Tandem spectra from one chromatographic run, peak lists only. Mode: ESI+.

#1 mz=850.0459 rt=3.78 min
```text
132.985[11%]
164.924[11%]
165.944[13%]
167.939[19%]
175.990[11%]
177.988[11%]
205.025[11%]
227.923[12%]
245.936[26%]
310.141[12%]
387.996[11%]
440.913[18%]
455.249[15%]
495.955[11%]
501.072[18%]
523.952[12%]
583.969[11%]
599.015[13%]
613.345[15%]
633.695[12%]
675.977[20%]
677.974[14%]
684.074[18%]
692.034[14%]
808.002[100%]
809.012[19%]
817.145[13%]
850.045[32%]
```

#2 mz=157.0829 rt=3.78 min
```text
81.016[9%]
99.080[7%]
100.966[11%]
110.104[10%]
115.964[6%]
130.067[7%]
154.996[11%]
157.085[100%]
```

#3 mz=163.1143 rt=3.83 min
```text
110.036[19%]
128.101[26%]
139.035[34%]
140.059[34%]
145.105[26%]
147.101[23%]
148.083[32%]
157.068[38%]
163.112[100%]
```

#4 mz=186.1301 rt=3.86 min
```text
76.995[16%]
79.053[9%]
84.962[10%]
103.056[12%]
105.934[16%]
107.048[6%]
124.121[20%]
125.983[9%]
127.072[9%]
127.095[11%]
128.064[11%]
128.077[15%]
134.973[29%]
143.991[13%]
145.105[33%]
145.975[12%]
149.122[6%]
151.113[23%]
163.117[100%]
163.962[18%]
164.058[12%]
165.003[16%]
170.130[17%]
178.989[10%]
181.130[12%]
183.121[12%]
184.077[20%]
186.130[21%]
```

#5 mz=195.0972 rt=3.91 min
```text
85.025[61%]
109.099[45%]
111.050[39%]
123.118[53%]
125.962[50%]
127.086[68%]
133.099[89%]
135.040[100%]
149.012[61%]
151.114[39%]
159.116[29%]
162.053[92%]
170.944[66%]
172.950[53%]
177.031[45%]
184.019[60%]
193.065[65%]
```

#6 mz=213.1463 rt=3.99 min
```text
79.055[8%]
84.959[5%]
95.083[4%]
108.910[6%]
109.103[7%]
115.073[8%]
125.987[14%]
129.937[8%]
131.914[3%]
144.100[7%]
147.987[4%]
149.941[3%]
153.125[5%]
162.006[6%]
166.123[3%]
169.043[10%]
181.122[4%]
189.023[8%]
194.014[6%]
199.998[5%]
201.042[4%]
207.052[7%]
213.144[100%]
```

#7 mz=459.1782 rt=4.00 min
```text
126.945[9%]
142.938[100%]
147.114[11%]
160.950[10%]
183.076[27%]
193.117[10%]
208.985[10%]
223.094[15%]
227.174[9%]
249.183[12%]
255.092[9%]
255.209[11%]
260.820[9%]
265.181[15%]
273.163[8%]
281.167[18%]
281.223[14%]
321.214[10%]
337.104[12%]
339.229[17%]
346.870[11%]
359.257[17%]
363.151[14%]
396.961[9%]
400.179[10%]
416.944[15%]
451.718[8%]
459.184[8%]
```

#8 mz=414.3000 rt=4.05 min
```text
76.040[22%]
81.071[13%]
85.026[9%]
89.054[13%]
105.065[10%]
122.102[13%]
123.080[11%]
147.108[9%]
158.081[10%]
165.124[9%]
187.037[10%]
218.953[11%]
226.142[9%]
232.154[11%]
238.095[9%]
238.137[9%]
238.856[15%]
248.070[9%]
265.193[10%]
294.197[10%]
323.007[12%]
335.076[10%]
339.264[13%]
357.228[12%]
391.094[11%]
399.156[13%]
412.323[15%]
414.301[100%]
```

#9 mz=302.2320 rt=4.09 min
```text
83.077[9%]
85.029[29%]
100.083[9%]
120.041[7%]
121.050[11%]
144.099[17%]
147.042[10%]
147.064[7%]
149.008[5%]
149.057[7%]
154.052[12%]
154.932[7%]
164.045[9%]
189.019[5%]
196.954[9%]
203.037[7%]
211.139[10%]
213.110[6%]
217.106[6%]
221.111[10%]
222.877[5%]
242.107[9%]
243.151[8%]
246.043[7%]
247.166[8%]
251.085[8%]
256.088[12%]
302.236[100%]
```

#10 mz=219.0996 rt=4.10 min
```text
107.930[9%]
114.952[6%]
132.101[4%]
134.988[11%]
142.979[11%]
144.157[10%]
145.064[9%]
149.020[10%]
158.968[8%]
161.058[9%]
168.979[9%]
175.028[9%]
179.070[12%]
196.921[13%]
203.000[10%]
217.003[9%]
219.099[100%]
```

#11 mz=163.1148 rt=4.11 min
```text
75.026[28%]
79.020[11%]
99.063[5%]
107.016[18%]
107.071[6%]
113.041[9%]
115.950[6%]
118.022[5%]
121.016[16%]
127.095[28%]
130.999[7%]
137.059[8%]
145.101[12%]
148.959[6%]
163.112[100%]
```

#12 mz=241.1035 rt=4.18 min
```text
83.037[22%]
121.064[13%]
123.080[11%]
127.064[17%]
138.994[14%]
156.137[17%]
159.968[18%]
194.986[15%]
239.282[5%]
241.103[100%]
```

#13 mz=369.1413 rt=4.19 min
```text
121.063[8%]
123.113[5%]
145.102[6%]
147.117[6%]
169.083[6%]
176.934[6%]
195.075[6%]
197.085[5%]
209.043[8%]
211.147[6%]
223.094[6%]
227.072[6%]
237.111[5%]
244.092[5%]
273.080[5%]
304.120[5%]
305.158[5%]
307.207[6%]
309.167[7%]
325.130[5%]
327.081[6%]
337.118[100%]
337.183[6%]
338.116[10%]
339.129[6%]
353.214[7%]
367.159[5%]
369.143[61%]
```

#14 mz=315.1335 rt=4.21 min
```text
153.064[14%]
190.974[12%]
191.953[11%]
198.088[21%]
201.054[41%]
205.076[15%]
212.095[19%]
213.094[16%]
225.086[15%]
227.116[42%]
228.109[29%]
238.105[13%]
239.115[12%]
240.080[15%]
241.100[14%]
255.114[39%]
257.246[34%]
269.134[20%]
270.124[23%]
272.119[18%]
283.081[13%]
283.109[62%]
285.129[12%]
287.142[56%]
297.120[27%]
298.195[16%]
299.142[28%]
315.137[100%]
```

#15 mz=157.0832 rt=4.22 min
```text
88.967[11%]
89.891[10%]
103.054[9%]
115.048[7%]
119.069[10%]
121.098[11%]
131.085[10%]
140.023[11%]
157.083[100%]
```

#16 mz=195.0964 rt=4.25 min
```text
80.949[44%]
81.067[51%]
95.046[56%]
109.099[26%]
114.963[15%]
133.082[38%]
135.042[100%]
138.071[39%]
163.086[47%]
176.117[57%]
190.986[23%]
195.099[81%]
```

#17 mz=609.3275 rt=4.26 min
```text
120.078[12%]
124.999[11%]
135.084[10%]
165.039[10%]
175.036[13%]
180.098[44%]
184.071[41%]
203.171[11%]
227.066[12%]
258.234[10%]
298.922[10%]
303.168[100%]
386.965[10%]
393.050[10%]
404.774[13%]
414.257[12%]
423.136[12%]
435.184[11%]
440.091[10%]
444.945[11%]
465.004[12%]
484.248[27%]
514.709[12%]
518.234[17%]
531.516[11%]
535.993[10%]
567.258[11%]
607.275[11%]
```

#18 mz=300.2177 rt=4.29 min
```text
108.089[10%]
109.100[8%]
112.988[9%]
127.074[13%]
128.067[34%]
142.087[10%]
145.013[9%]
179.107[7%]
186.185[4%]
188.088[31%]
188.947[9%]
193.124[10%]
196.038[8%]
198.142[10%]
208.126[14%]
212.951[7%]
227.117[7%]
238.221[9%]
238.260[9%]
239.116[11%]
249.060[7%]
255.223[23%]
274.945[12%]
280.131[12%]
283.210[9%]
285.194[12%]
300.218[100%]
```

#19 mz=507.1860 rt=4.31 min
```text
113.962[41%]
136.922[29%]
138.917[11%]
155.996[11%]
172.941[18%]
195.966[13%]
200.105[11%]
212.974[11%]
217.040[15%]
223.018[11%]
278.073[12%]
327.164[18%]
343.138[66%]
361.145[14%]
407.119[19%]
408.128[15%]
425.130[23%]
443.145[100%]
444.151[42%]
445.139[14%]
448.011[11%]
461.117[15%]
461.153[11%]
464.120[23%]
465.122[20%]
466.168[14%]
484.171[11%]
502.175[26%]
```

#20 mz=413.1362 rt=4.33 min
```text
79.053[5%]
95.084[3%]
122.107[4%]
130.069[4%]
133.100[3%]
142.938[100%]
144.947[6%]
150.131[4%]
151.036[3%]
157.102[6%]
160.893[4%]
160.952[6%]
171.113[4%]
197.132[6%]
198.140[7%]
213.164[7%]
214.163[10%]
225.162[3%]
253.195[7%]
254.203[5%]
255.199[7%]
267.211[4%]
271.198[6%]
351.166[11%]
352.157[19%]
353.129[4%]
358.694[4%]
411.193[3%]
```

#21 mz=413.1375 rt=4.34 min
```text
130.070[5%]
133.099[4%]
142.938[100%]
143.089[4%]
144.934[6%]
149.027[5%]
159.115[4%]
160.116[4%]
160.949[17%]
170.110[5%]
173.132[5%]
184.122[4%]
185.129[7%]
197.130[11%]
203.145[4%]
209.133[4%]
223.142[4%]
238.172[6%]
251.102[6%]
253.189[9%]
254.200[16%]
272.211[4%]
273.213[4%]
313.168[4%]
317.202[4%]
335.206[4%]
353.160[7%]
413.138[30%]
```

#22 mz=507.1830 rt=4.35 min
```text
109.103[16%]
113.963[17%]
151.035[14%]
172.947[19%]
177.957[20%]
211.936[30%]
253.197[18%]
255.086[17%]
327.158[15%]
329.171[26%]
332.191[30%]
341.004[17%]
343.132[48%]
345.175[21%]
399.125[21%]
407.134[18%]
417.091[15%]
425.137[35%]
443.142[100%]
444.097[20%]
459.122[15%]
461.156[22%]
465.114[26%]
466.156[19%]
484.157[17%]
485.174[40%]
502.174[22%]
507.190[29%]
```

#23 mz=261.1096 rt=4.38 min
```text
108.995[57%]
109.099[69%]
123.122[100%]
141.956[39%]
144.095[49%]
145.067[98%]
146.996[53%]
158.971[80%]
163.148[47%]
176.981[67%]
194.977[43%]
197.009[55%]
205.061[67%]
220.851[31%]
225.077[82%]
227.196[80%]
235.116[84%]
236.948[29%]
245.174[27%]
```

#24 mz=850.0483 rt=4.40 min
```text
153.985[5%]
155.977[6%]
196.945[5%]
227.925[16%]
230.930[6%]
299.921[5%]
322.822[6%]
330.970[5%]
431.948[7%]
437.134[5%]
442.832[5%]
448.179[6%]
455.910[5%]
523.952[6%]
530.969[5%]
543.932[6%]
553.010[5%]
563.968[6%]
582.150[6%]
583.962[5%]
606.245[6%]
631.023[7%]
671.351[6%]
675.977[12%]
725.916[5%]
808.004[100%]
808.984[17%]
810.029[5%]
```

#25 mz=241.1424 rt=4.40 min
```text
131.087[16%]
133.103[20%]
135.117[24%]
143.045[13%]
145.105[13%]
150.932[17%]
153.088[11%]
159.117[29%]
160.118[12%]
163.146[10%]
176.982[14%]
177.129[64%]
180.176[16%]
181.119[13%]
185.117[11%]
185.984[11%]
188.114[10%]
195.141[10%]
201.112[12%]
205.121[100%]
206.113[14%]
208.162[23%]
216.998[15%]
223.136[17%]
227.013[10%]
227.177[22%]
230.077[10%]
241.144[17%]
```

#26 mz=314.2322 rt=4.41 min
```text
85.027[26%]
94.031[1%]
129.046[1%]
129.075[1%]
135.109[1%]
139.119[1%]
140.070[1%]
143.098[1%]
144.104[2%]
149.064[1%]
153.126[1%]
154.140[1%]
161.005[1%]
162.075[1%]
165.005[1%]
187.092[1%]
202.100[1%]
217.102[1%]
230.149[1%]
238.111[1%]
238.906[1%]
252.164[1%]
255.160[9%]
256.162[2%]
279.237[1%]
289.895[1%]
312.122[1%]
314.233[100%]
```

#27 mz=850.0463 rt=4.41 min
```text
80.951[10%]
173.041[10%]
195.956[9%]
224.099[10%]
246.115[9%]
309.151[8%]
318.907[8%]
342.921[10%]
379.039[7%]
430.234[9%]
431.950[7%]
439.077[8%]
451.947[9%]
476.955[7%]
500.947[7%]
533.160[8%]
585.266[9%]
587.035[7%]
621.244[10%]
632.046[8%]
669.330[8%]
675.996[8%]
723.939[7%]
756.244[8%]
807.900[9%]
807.996[100%]
809.013[23%]
850.048[27%]
```

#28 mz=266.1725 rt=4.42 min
```text
119.082[4%]
152.947[9%]
157.020[4%]
167.992[3%]
181.004[5%]
183.009[4%]
193.089[13%]
193.921[5%]
199.026[3%]
210.957[5%]
224.986[4%]
225.073[9%]
244.105[4%]
247.022[7%]
261.097[8%]
264.155[4%]
266.174[100%]
```

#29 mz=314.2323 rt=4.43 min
```text
83.052[2%]
85.027[18%]
94.033[3%]
99.044[1%]
128.060[2%]
135.117[4%]
144.099[3%]
145.039[1%]
147.084[2%]
164.116[1%]
164.921[2%]
170.053[2%]
190.886[2%]
206.993[2%]
208.076[2%]
213.067[2%]
215.118[2%]
223.027[1%]
229.110[2%]
253.149[2%]
255.090[1%]
255.162[8%]
268.133[2%]
287.136[1%]
295.203[2%]
312.209[2%]
312.240[2%]
314.233[100%]
```

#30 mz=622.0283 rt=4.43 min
```text
159.115[5%]
188.006[4%]
227.175[5%]
228.911[7%]
249.904[4%]
268.921[4%]
274.930[4%]
289.944[7%]
290.926[3%]
309.256[24%]
311.946[6%]
319.248[4%]
325.117[3%]
329.957[6%]
337.252[5%]
338.261[4%]
351.959[6%]
355.268[4%]
393.977[6%]
448.307[23%]
449.316[7%]
455.982[6%]
475.996[7%]
496.433[4%]
540.008[7%]
558.021[7%]
606.331[5%]
622.028[100%]
```

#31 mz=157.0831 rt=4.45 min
```text
92.950[14%]
97.061[13%]
111.113[18%]
114.969[14%]
116.108[18%]
116.970[18%]
119.001[16%]
123.078[15%]
128.982[14%]
139.075[16%]
139.114[44%]
148.962[10%]
157.081[100%]
```

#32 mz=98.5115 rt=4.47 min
```text
87.003[100%]
96.009[28%]
```

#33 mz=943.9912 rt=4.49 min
```text
153.101[15%]
185.078[25%]
229.113[19%]
285.074[19%]
313.232[17%]
317.130[27%]
324.156[15%]
372.159[15%]
382.056[16%]
385.187[19%]
395.037[25%]
404.212[17%]
412.929[16%]
415.154[16%]
461.999[16%]
517.126[16%]
570.136[18%]
675.281[21%]
681.266[26%]
700.269[17%]
741.333[19%]
784.728[22%]
797.242[15%]
824.100[18%]
865.974[25%]
867.201[20%]
911.311[35%]
943.994[100%]
```

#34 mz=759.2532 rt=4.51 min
```text
163.040[11%]
175.049[5%]
181.051[15%]
181.084[5%]
199.059[6%]
217.050[5%]
229.025[5%]
235.064[64%]
236.070[7%]
241.077[6%]
247.958[6%]
253.074[87%]
254.073[10%]
271.083[56%]
272.092[6%]
279.054[17%]
285.070[20%]
297.063[26%]
315.072[27%]
431.174[16%]
432.177[5%]
475.166[18%]
476.169[5%]
519.154[100%]
520.161[41%]
521.162[12%]
537.162[68%]
538.163[8%]
```

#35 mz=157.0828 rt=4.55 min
```text
97.028[9%]
113.958[7%]
115.966[22%]
131.978[14%]
133.975[7%]
138.056[9%]
139.112[7%]
150.964[14%]
157.083[100%]
```

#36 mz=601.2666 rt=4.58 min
```text
80.945[8%]
184.077[33%]
195.097[9%]
212.133[11%]
224.088[7%]
225.100[23%]
233.088[7%]
239.117[9%]
243.107[11%]
253.122[8%]
255.143[7%]
269.139[8%]
298.130[7%]
299.138[100%]
300.144[30%]
301.120[19%]
303.131[29%]
319.156[7%]
338.140[7%]
340.881[8%]
345.953[9%]
347.867[7%]
429.041[8%]
463.502[8%]
598.315[10%]
599.232[7%]
599.275[8%]
599.323[9%]
```

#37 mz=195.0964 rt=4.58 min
```text
83.020[32%]
93.068[52%]
97.100[41%]
121.104[66%]
131.974[61%]
133.079[48%]
135.035[86%]
136.014[25%]
136.046[80%]
138.063[96%]
141.969[100%]
151.108[66%]
155.003[54%]
164.058[64%]
164.950[55%]
172.986[77%]
177.083[54%]
```

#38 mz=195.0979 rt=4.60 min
```text
89.054[12%]
92.059[9%]
108.986[26%]
109.099[13%]
113.962[10%]
117.016[18%]
135.046[21%]
135.104[14%]
147.062[7%]
153.010[11%]
162.033[7%]
163.039[11%]
170.976[9%]
183.078[14%]
195.097[100%]
```

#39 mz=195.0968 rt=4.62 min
```text
80.946[49%]
109.037[58%]
109.106[100%]
116.883[37%]
135.043[58%]
137.101[56%]
138.066[93%]
149.054[56%]
149.129[53%]
150.947[61%]
164.077[74%]
170.206[35%]
172.979[51%]
178.027[86%]
```

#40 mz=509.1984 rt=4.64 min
```text
113.964[45%]
128.074[16%]
136.920[56%]
154.932[67%]
154.991[30%]
155.109[17%]
159.125[20%]
170.036[18%]
172.937[17%]
190.950[15%]
195.959[33%]
211.934[34%]
241.137[17%]
255.209[16%]
271.007[17%]
331.850[16%]
334.020[17%]
336.157[20%]
345.150[16%]
346.148[17%]
427.143[43%]
427.432[15%]
443.117[29%]
445.159[100%]
467.144[18%]
486.185[83%]
493.329[16%]
504.204[21%]
```

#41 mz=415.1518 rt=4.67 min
```text
94.074[6%]
99.041[9%]
118.075[7%]
133.098[7%]
133.989[7%]
142.938[100%]
149.131[15%]
154.902[7%]
159.115[10%]
175.149[7%]
177.100[8%]
200.145[6%]
217.156[10%]
222.010[7%]
222.795[8%]
230.057[8%]
233.098[7%]
238.142[9%]
238.204[7%]
247.023[7%]
255.230[8%]
256.219[7%]
274.873[7%]
354.166[8%]
355.164[7%]
379.027[7%]
413.180[13%]
415.150[31%]
```

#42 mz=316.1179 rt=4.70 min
```text
85.029[4%]
115.053[21%]
116.063[2%]
118.920[3%]
122.106[2%]
143.049[4%]
147.081[2%]
171.045[11%]
172.974[2%]
173.053[4%]
180.105[2%]
182.955[3%]
183.003[3%]
189.013[2%]
195.137[2%]
201.015[2%]
201.055[100%]
202.058[25%]
212.122[3%]
213.166[2%]
224.962[2%]
227.064[3%]
231.061[3%]
234.082[4%]
253.132[4%]
257.178[3%]
314.258[3%]
316.116[6%]
```

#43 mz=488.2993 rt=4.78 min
```text
99.046[7%]
107.087[6%]
113.090[6%]
131.084[9%]
164.966[5%]
169.064[5%]
192.961[6%]
201.171[5%]
229.098[7%]
295.227[5%]
305.148[6%]
306.217[7%]
309.937[8%]
314.182[7%]
324.107[9%]
326.131[6%]
331.224[6%]
410.225[6%]
414.268[6%]
432.186[5%]
433.029[5%]
445.151[5%]
454.178[5%]
467.294[10%]
470.285[10%]
485.258[8%]
486.294[6%]
488.300[100%]
```

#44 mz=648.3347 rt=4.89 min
```text
127.109[8%]
160.072[9%]
179.155[8%]
193.093[8%]
213.092[7%]
225.112[12%]
299.101[7%]
299.139[13%]
300.136[11%]
301.169[8%]
308.917[8%]
315.138[9%]
339.127[7%]
355.078[8%]
375.212[8%]
423.083[7%]
454.293[9%]
472.306[100%]
474.314[15%]
492.083[8%]
506.974[7%]
555.234[8%]
562.740[8%]
598.803[9%]
617.372[8%]
623.059[7%]
629.206[8%]
648.339[61%]
```

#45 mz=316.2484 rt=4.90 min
```text
85.027[100%]
97.011[6%]
107.051[10%]
122.065[5%]
123.117[5%]
124.864[9%]
130.078[8%]
141.074[12%]
155.082[8%]
155.144[8%]
164.118[7%]
166.082[11%]
167.138[3%]
190.125[12%]
201.058[32%]
202.061[8%]
221.049[8%]
223.059[11%]
227.055[9%]
237.175[7%]
240.123[8%]
255.982[8%]
257.172[11%]
273.139[9%]
279.114[5%]
298.113[10%]
316.252[99%]
```

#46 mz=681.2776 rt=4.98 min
```text
104.107[6%]
129.100[16%]
184.068[8%]
212.133[11%]
239.121[20%]
240.138[9%]
271.141[17%]
273.144[9%]
285.121[22%]
286.133[7%]
299.138[100%]
300.109[7%]
300.140[33%]
393.145[7%]
410.998[8%]
421.988[7%]
429.169[91%]
430.170[23%]
505.292[12%]
529.795[8%]
552.666[7%]
590.925[9%]
607.924[8%]
631.219[7%]
649.248[9%]
650.250[7%]
665.941[7%]
681.270[27%]
```

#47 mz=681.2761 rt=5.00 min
```text
103.054[14%]
129.103[12%]
187.032[8%]
197.106[9%]
211.091[8%]
211.121[8%]
241.140[8%]
271.145[17%]
281.140[8%]
285.121[21%]
299.092[10%]
299.141[100%]
300.142[28%]
304.127[8%]
310.128[8%]
329.152[9%]
333.128[13%]
351.147[11%]
411.153[14%]
429.129[13%]
429.164[59%]
430.175[22%]
485.320[8%]
504.169[8%]
529.214[14%]
530.984[10%]
650.259[13%]
681.280[12%]
```

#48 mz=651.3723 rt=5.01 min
```text
110.076[15%]
120.086[27%]
136.078[15%]
225.081[16%]
239.109[17%]
242.106[33%]
256.116[21%]
269.182[21%]
283.111[15%]
299.139[98%]
301.121[24%]
356.228[21%]
356.895[20%]
369.757[15%]
398.918[16%]
453.188[17%]
454.309[17%]
468.980[18%]
472.303[30%]
475.335[78%]
476.348[58%]
477.238[15%]
504.882[18%]
513.219[32%]
530.268[18%]
578.891[16%]
649.259[24%]
651.373[100%]
```

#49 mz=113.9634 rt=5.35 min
```text
90.953[7%]
113.963[100%]
```

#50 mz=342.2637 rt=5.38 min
```text
80.949[7%]
85.027[17%]
95.087[9%]
97.099[6%]
102.061[6%]
123.113[7%]
132.107[7%]
143.087[7%]
151.005[8%]
153.125[7%]
157.050[6%]
163.144[6%]
171.114[9%]
172.942[6%]
179.071[7%]
181.160[5%]
187.108[6%]
223.103[8%]
240.227[5%]
245.035[5%]
251.129[6%]
270.098[6%]
275.152[7%]
283.191[11%]
307.216[6%]
320.992[8%]
324.220[6%]
342.266[100%]
```

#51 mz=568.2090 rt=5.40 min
```text
89.058[5%]
130.064[7%]
131.073[3%]
141.017[4%]
159.028[3%]
161.132[4%]
163.106[4%]
181.119[4%]
201.161[5%]
203.141[3%]
215.177[8%]
223.120[3%]
229.197[3%]
247.168[5%]
257.105[17%]
259.123[3%]
287.203[3%]
339.272[3%]
340.308[4%]
355.271[3%]
357.277[100%]
358.282[28%]
359.287[7%]
372.157[3%]
374.167[21%]
375.178[3%]
533.316[11%]
534.321[6%]
```

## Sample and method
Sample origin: Homo sapiens
Instrument: maXis 4G
Study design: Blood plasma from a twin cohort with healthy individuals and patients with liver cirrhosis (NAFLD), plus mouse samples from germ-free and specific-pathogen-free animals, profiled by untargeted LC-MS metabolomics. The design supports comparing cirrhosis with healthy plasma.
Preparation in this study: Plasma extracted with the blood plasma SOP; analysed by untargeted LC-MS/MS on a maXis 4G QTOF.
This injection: material: blood plasma; clinical group: liver cirrhosis
Dataset: Nobel twin study blood plasma
Accession: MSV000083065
